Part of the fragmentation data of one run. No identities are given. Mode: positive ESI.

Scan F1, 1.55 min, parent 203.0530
62.982 43; 70.065 139;
71.061 57; 87.977 128;
88.087 61; 105.004 86;
116.071 41; 158.129 39;
203.053 1000

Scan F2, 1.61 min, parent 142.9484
55.018 514; 58.065 341;
69.034 722; 70.065 342;
92.901 381; 97.029 457;
97.084 468; 124.938 1000;
125.024 507; 142.948 578

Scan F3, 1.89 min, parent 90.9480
55.935 182; 72.937 1000;
81.042 54; 90.948 746

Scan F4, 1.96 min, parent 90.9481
55.935 185; 57.935 54;
59.970 48; 72.937 1000;
90.948 841

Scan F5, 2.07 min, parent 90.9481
53.068 64; 55.935 211;
72.937 1000; 90.948 764

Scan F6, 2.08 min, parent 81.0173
63.007 151; 64.014 56;
64.986 46; 65.994 1000;
81.017 489

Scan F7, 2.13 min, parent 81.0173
63.007 159; 64.014 58;
64.986 39; 65.994 1000;
81.017 520

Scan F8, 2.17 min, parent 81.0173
63.007 155; 64.014 61;
64.986 47; 65.994 1000;
81.017 552

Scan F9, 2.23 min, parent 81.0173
63.007 167; 64.014 64;
64.986 43; 65.994 1000;
81.017 536

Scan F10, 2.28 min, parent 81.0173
63.007 165; 64.014 53;
64.986 60; 65.994 1000;
81.017 506

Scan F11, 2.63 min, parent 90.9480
55.935 207; 72.937 1000;
89.058 59; 90.948 864

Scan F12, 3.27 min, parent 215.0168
72.081 109; 94.013 53;
108.963 54; 167.074 123;
169.089 52; 186.158 49;
215.017 1000

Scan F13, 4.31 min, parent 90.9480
55.935 181; 58.943 57;
72.937 1000; 90.948 706

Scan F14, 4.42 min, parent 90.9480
55.935 141; 57.935 93;
68.918 55; 72.937 1000;
90.948 734

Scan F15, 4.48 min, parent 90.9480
55.935 199; 57.935 85;
65.889 63; 72.937 1000;
77.976 67; 90.948 799

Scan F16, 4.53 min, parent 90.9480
50.932 45; 55.935 139;
57.935 61; 72.937 1000;
77.083 52; 90.948 627

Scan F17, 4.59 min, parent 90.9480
50.988 53; 55.935 138;
65.039 61; 72.937 1000;
90.948 674

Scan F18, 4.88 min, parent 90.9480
55.935 169; 59.930 59;
72.937 1000; 74.077 49;
90.948 904

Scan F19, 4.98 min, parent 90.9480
55.935 182; 57.935 96;
72.937 1000; 90.948 816

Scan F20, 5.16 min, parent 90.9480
55.935 190; 72.937 1000;
88.898 66; 90.948 917

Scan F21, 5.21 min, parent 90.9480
55.935 215; 57.935 73;
58.943 82; 72.937 1000;
75.946 97; 90.948 859

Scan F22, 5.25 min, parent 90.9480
55.935 164; 57.935 100;
72.937 1000; 85.067 49;
90.948 883

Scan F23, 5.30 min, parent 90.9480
55.935 235; 57.935 72;
66.990 51; 72.937 1000;
90.948 913

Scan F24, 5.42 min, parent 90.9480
55.935 146; 57.935 110;
72.937 1000; 90.948 798

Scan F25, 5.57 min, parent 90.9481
55.935 176; 57.935 105;
70.067 48; 72.937 1000;
90.948 771

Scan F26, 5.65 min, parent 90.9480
55.935 160; 57.935 98;
58.943 59; 72.937 1000;
90.948 670

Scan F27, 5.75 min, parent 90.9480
55.935 141; 72.937 1000;
90.948 721

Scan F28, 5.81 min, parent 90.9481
55.935 201; 57.935 96;
64.006 47; 72.937 1000;
90.948 781

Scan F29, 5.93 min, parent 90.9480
55.935 137; 62.951 53;
71.072 50; 72.937 1000;
90.948 759

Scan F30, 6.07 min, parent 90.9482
55.935 180; 58.943 75;
72.937 1000; 73.025 58;
90.948 681

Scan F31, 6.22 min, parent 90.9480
55.935 147; 57.935 122;
72.937 1000; 83.885 56;
90.948 505

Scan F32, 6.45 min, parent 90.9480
55.935 139; 57.935 147;
72.937 1000; 86.069 67;
90.948 843

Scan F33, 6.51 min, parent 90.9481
55.935 160; 58.943 66;
72.937 1000; 74.974 59;
90.948 843

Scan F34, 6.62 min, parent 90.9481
55.935 115; 61.989 50;
65.066 48; 72.937 1000;
90.948 755

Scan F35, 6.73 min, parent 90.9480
55.935 162; 57.935 94;
58.943 76; 72.937 1000;
90.948 793

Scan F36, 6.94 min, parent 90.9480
55.935 173; 58.943 64;
72.937 1000; 90.948 942

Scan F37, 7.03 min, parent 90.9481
55.935 184; 57.935 102;
65.029 47; 72.937 1000;
90.948 864

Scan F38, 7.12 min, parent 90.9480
55.935 174; 57.935 70;
72.937 1000; 90.948 870

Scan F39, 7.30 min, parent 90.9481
55.935 142; 65.023 53;
72.937 1000; 90.948 667

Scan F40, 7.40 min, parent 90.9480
55.935 175; 57.935 74;
58.943 61; 72.937 1000;
90.948 757

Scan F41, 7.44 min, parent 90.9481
55.935 125; 57.935 58;
58.943 70; 72.937 1000;
90.948 753

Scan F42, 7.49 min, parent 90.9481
55.935 114; 57.935 77;
72.937 1000; 90.948 937

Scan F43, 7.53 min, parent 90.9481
55.935 144; 57.935 63;
72.937 1000; 90.948 850

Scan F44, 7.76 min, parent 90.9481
55.935 178; 72.937 1000;
83.003 51; 90.948 591

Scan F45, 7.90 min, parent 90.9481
55.935 191; 57.935 90;
58.943 65; 72.937 1000;
90.948 879

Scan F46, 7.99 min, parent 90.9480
55.935 149; 72.937 1000;
78.038 60; 90.948 696

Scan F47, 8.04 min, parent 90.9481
52.978 48; 55.935 119;
57.935 108; 72.937 1000;
90.948 584

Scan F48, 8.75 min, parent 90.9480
55.935 152; 72.937 1000;
78.045 53; 90.948 738

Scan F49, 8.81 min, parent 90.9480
55.935 139; 57.016 58;
57.935 117; 72.937 1000;
90.948 955

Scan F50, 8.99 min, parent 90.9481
55.935 160; 57.935 85;
72.937 1000; 90.948 750

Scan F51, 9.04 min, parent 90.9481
55.935 154; 57.935 64;
58.943 59; 64.080 54;
72.937 1000; 79.000 48;
90.948 677

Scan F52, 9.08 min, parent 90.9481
53.911 52; 55.935 171;
57.935 102; 71.098 55;
72.937 1000; 90.948 671

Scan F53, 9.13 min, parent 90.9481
55.935 133; 57.935 98;
72.937 1000; 85.093 54;
90.948 669

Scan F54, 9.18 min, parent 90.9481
55.935 113; 57.935 102;
72.937 1000; 87.885 57;
90.948 771

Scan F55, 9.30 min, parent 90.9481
55.935 127; 57.935 84;
72.937 1000; 90.948 856

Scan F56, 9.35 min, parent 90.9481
55.935 111; 57.935 119;
72.937 1000; 88.981 62;
90.948 809

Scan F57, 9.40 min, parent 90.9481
55.935 175; 57.935 86;
72.937 1000; 90.948 910

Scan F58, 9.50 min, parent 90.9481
55.935 126; 57.935 112;
61.053 70; 72.937 1000;
90.948 870

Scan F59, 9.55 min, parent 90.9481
55.935 156; 58.520 54;
59.743 58; 59.788 51;
72.937 1000; 76.610 58;
86.730 48; 90.948 687

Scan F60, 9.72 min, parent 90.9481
53.755 53; 55.935 161;
56.311 60; 66.799 57;
69.233 66; 72.937 1000;
90.948 775

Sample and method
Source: Mus musculus
Instrument: Orbitrap ID-X
Preparation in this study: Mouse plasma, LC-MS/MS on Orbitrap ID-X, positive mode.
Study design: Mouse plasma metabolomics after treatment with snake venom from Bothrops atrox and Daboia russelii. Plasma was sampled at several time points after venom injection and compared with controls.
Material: plasma
Time: 3 h
Treatment: Bothrops atrox venom
Method: positive mode, Orbitrap ID-X
Study: Snake Metabolomics bothrops Daboia
